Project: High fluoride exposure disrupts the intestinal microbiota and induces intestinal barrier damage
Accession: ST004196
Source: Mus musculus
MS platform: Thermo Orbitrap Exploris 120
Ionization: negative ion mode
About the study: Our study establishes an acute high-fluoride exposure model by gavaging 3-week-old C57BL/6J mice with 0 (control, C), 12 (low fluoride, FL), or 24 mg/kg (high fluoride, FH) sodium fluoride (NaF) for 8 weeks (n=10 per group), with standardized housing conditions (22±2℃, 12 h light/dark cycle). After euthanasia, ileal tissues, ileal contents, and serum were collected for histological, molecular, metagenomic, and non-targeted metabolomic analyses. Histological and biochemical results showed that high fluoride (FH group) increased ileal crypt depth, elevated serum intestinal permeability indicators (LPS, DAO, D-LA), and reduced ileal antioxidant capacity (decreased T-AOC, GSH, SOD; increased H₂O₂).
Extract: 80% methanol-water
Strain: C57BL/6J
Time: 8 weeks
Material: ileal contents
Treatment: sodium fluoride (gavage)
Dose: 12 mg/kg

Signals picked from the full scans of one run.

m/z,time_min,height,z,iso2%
497.275,4.71,4.0e5,-,-
634.304,4.72,2.1e6,-,-
472.244,4.72,2.0e6,-,-
448.306,4.72,8.4e5,-,-
467.210,4.72,8.0e5,1,-
521.184,4.72,7.2e5,1,-
503.173,4.72,6.3e5,-,-
593.359,4.72,5.6e5,-,-
608.133,4.72,3.9e5,-,-
327.217,4.72,1.3e6,1,-
555.211,4.72,9.4e5,-,-
439.224,4.72,7.5e5,1,-
511.327,4.72,6.5e5,1,-
277.770,4.72,5.6e5,-,-
542.289,4.72,4.4e5,-,-
344.189,4.73,2.2e6,1,-
423.274,4.73,1.5e6,-,-
296.616,4.73,1.5e6,-,-
465.322,4.73,1.1e6,-,-
701.223,4.73,8.8e5,1,-
523.238,4.73,7.1e5,-,-
505.316,4.73,7.0e5,1,-
479.338,4.73,6.7e5,-,-
288.619,4.73,5.9e5,2,-
365.196,4.73,4.4e5,-,-
489.249,4.73,8.7e5,1,-
489.321,4.73,8.7e5,-,-
513.288,4.73,7.6e5,-,-
371.291,4.73,7.0e5,-,-
311.168,4.73,5.7e5,-,-
481.316,4.73,4.9e5,-,-
153.868,4.73,3.9e5,-,-
598.213,4.73,3.8e5,1,-
260.108,4.74,1.4e6,-,-
467.264,4.74,8.0e5,-,-
503.301,4.74,6.7e5,-,-
135.894,4.74,6.5e5,-,-
654.272,4.74,6.4e5,-,-
321.170,4.74,4.3e5,-,-
540.336,4.74,4.2e5,1,-
492.278,4.74,3.9e5,-,-
517.316,4.74,3.1e6,1,-
553.337,4.74,2.5e6,-,-
291.160,4.74,6.8e5,-,-
501.285,4.74,6.4e5,-,-
297.118,4.74,4.7e5,-,-
431.243,4.75,8.9e5,1,-
270.171,4.75,7.7e5,-,-
231.931,4.75,6.2e5,-,-
483.253,4.75,5.8e5,1,28
556.330,4.75,2.2e6,-,-
485.290,4.75,9.5e5,1,-
377.232,4.75,8.4e5,-,-
877.582,4.75,7.6e5,1,-
550.317,4.75,7.1e5,-,-
461.290,4.75,6.1e5,1,-
530.287,4.75,6.0e5,-,-
221.587,4.75,4.9e5,-,-
543.298,4.76,1.2e6,1,-
879.597,4.76,8.8e5,1,-
355.248,4.76,6.1e5,-,-
451.311,4.76,4.9e5,-,-
128.010,4.76,8.8e5,-,-
481.280,4.76,5.2e5,-,-
661.431,4.76,4.7e5,1,-
591.343,4.76,2.1e6,1,-
475.267,4.76,1.1e6,-,-
502.324,4.76,8.3e5,-,-
837.548,4.76,6.8e5,-,-
90.619,4.76,5.3e5,-,-
313.238,4.76,4.5e5,-,-
451.301,4.76,3.7e5,-,-
629.368,4.77,2.8e6,1,10
627.352,4.77,1.4e6,1,-
353.232,4.77,1.3e6,-,-
425.290,4.77,4.7e5,-,-
234.819,4.77,3.8e5,-,-
645.327,4.77,8.3e5,1,-
439.269,4.77,8.0e5,-,-
557.335,4.77,6.5e5,1,-
393.264,4.77,5.6e5,-,-
279.766,4.77,5.5e5,-,-
607.130,4.77,4.0e5,-,-
631.241,4.78,2.0e6,1,9
372.184,4.78,1.8e6,1,-
829.545,4.78,9.6e5,1,-
521.184,4.78,8.6e5,1,-
620.289,4.78,7.0e5,1,-
871.280,4.78,6.9e5,1,-
260.610,4.78,4.1e5,-,-
394.168,4.78,4.1e5,1,-
871.592,4.78,1.2e6,1,-
563.231,4.78,1.2e6,1,-
827.529,4.78,4.5e5,1,-
869.577,4.79,8.9e5,1,-
112.985,4.79,8.0e5,-,-
197.807,4.79,1.4e6,-,-
351.217,4.79,1.3e6,1,-
962.634,4.79,6.9e5,1,28
795.540,4.79,4.5e5,1,-
302.598,4.79,4.1e5,-,-
570.342,4.79,4.0e5,1,-
654.273,4.80,2.1e6,1,-
675.207,4.80,6.5e5,1,-
387.253,4.80,6.5e5,-,-
321.206,4.80,6.4e5,1,-
519.331,4.80,4.5e5,1,-
459.274,4.80,4.3e5,1,-
578.136,4.80,4.1e5,-,-
412.317,4.80,4.0e5,-,-
255.160,4.80,1.5e6,1,-
375.217,4.80,4.0e5,-,-
881.612,4.81,6.3e5,1,-
466.307,4.81,9.4e5,-,-
449.289,4.81,5.3e5,-,-
305.124,4.82,2.2e6,2,-
265.144,4.82,2.1e6,1,-
618.273,4.82,1.6e6,1,-
243.160,4.82,1.6e6,1,-
924.622,4.82,7.4e5,1,58
477.321,4.82,4.3e5,-,-
370.205,4.83,1.8e6,1,-
325.201,4.83,6.8e5,-,-
383.222,4.83,5.8e5,-,-
214.859,4.83,5.4e5,-,-
545.313,4.83,4.0e5,-,-
533.312,4.83,1.4e6,1,-
581.240,4.83,1.2e6,1,-
855.559,4.83,6.1e5,1,-
501.286,4.83,6.0e5,1,-
393.227,4.83,5.9e5,1,-
561.306,4.83,4.6e5,-,-
921.572,4.83,4.5e5,1,-
893.575,4.83,4.0e5,1,-
538.320,4.84,2.6e6,1,-
554.315,4.84,1.9e6,-,-
221.085,4.84,1.7e6,-,-
359.189,4.84,1.1e6,-,-
736.518,4.84,6.1e5,-,-
615.226,4.84,5.4e5,1,-
476.247,4.84,5.3e5,-,-
931.524,4.84,4.0e5,1,-
478.263,4.84,1.1e6,1,-
526.322,4.84,9.4e5,1,-
638.245,4.84,4.7e5,1,-
193.087,4.84,1.1e6,-,-
534.285,4.84,4.4e5,-,-
547.326,4.84,4.0e5,-,-
631.347,4.85,2.7e6,1,10
958.603,4.85,2.6e6,1,-
783.576,4.85,2.3e6,1,17
501.321,4.85,2.3e6,-,-
391.284,4.85,1.9e6,1,-
297.149,4.85,8.6e5,-,-
478.317,4.85,4.7e5,-,-
539.215,4.85,4.1e5,-,-
418.205,4.85,1.2e6,1,-
491.210,4.85,1.2e6,1,-
217.853,4.85,1.1e6,-,-
588.309,4.85,8.7e5,1,30
607.348,4.85,8.2e5,1,-
944.627,4.85,7.0e5,1,-
568.305,4.85,5.7e5,1,-
435.274,4.86,2.3e6,1,-
396.184,4.86,6.6e5,-,-
311.222,4.86,5.6e5,1,-
494.334,4.86,4.1e5,-,-
511.303,4.86,3.9e5,-,-
465.303,4.86,2.8e6,-,-
136.891,4.86,1.6e6,-,-
346.205,4.86,1.0e6,1,-
481.298,4.86,6.5e5,-,-
192.928,4.86,5.7e5,-,-
293.176,4.86,5.4e5,-,-
317.640,4.86,5.0e5,-,-
645.326,4.86,3.9e5,-,-
473.252,4.87,1.2e6,1,-
494.294,4.87,6.7e5,-,-
485.290,4.87,6.2e5,1,-
506.348,4.87,5.7e5,-,-
349.201,4.87,5.2e5,-,-
468.259,4.87,2.5e6,1,-
195.810,4.87,1.1e6,-,-
553.193,4.87,9.1e5,-,-
199.805,4.87,8.1e5,-,-
255.160,4.87,8.1e5,-,-
847.512,4.87,7.9e5,1,-
521.205,4.87,7.7e5,-,-
291.160,4.87,6.3e5,-,-
605.114,4.87,5.6e5,1,-
423.274,4.87,4.7e5,-,-
465.321,4.87,4.0e5,-,-
571.293,4.87,3.9e5,-,-
90.171,4.87,3.8e5,-,-
478.338,4.88,1.4e6,-,-
849.525,4.88,1.1e6,1,-
90.395,4.88,7.5e5,-,-
528.271,4.88,7.1e5,-,-
385.306,4.88,5.2e5,-,-
337.165,4.88,5.0e5,-,-
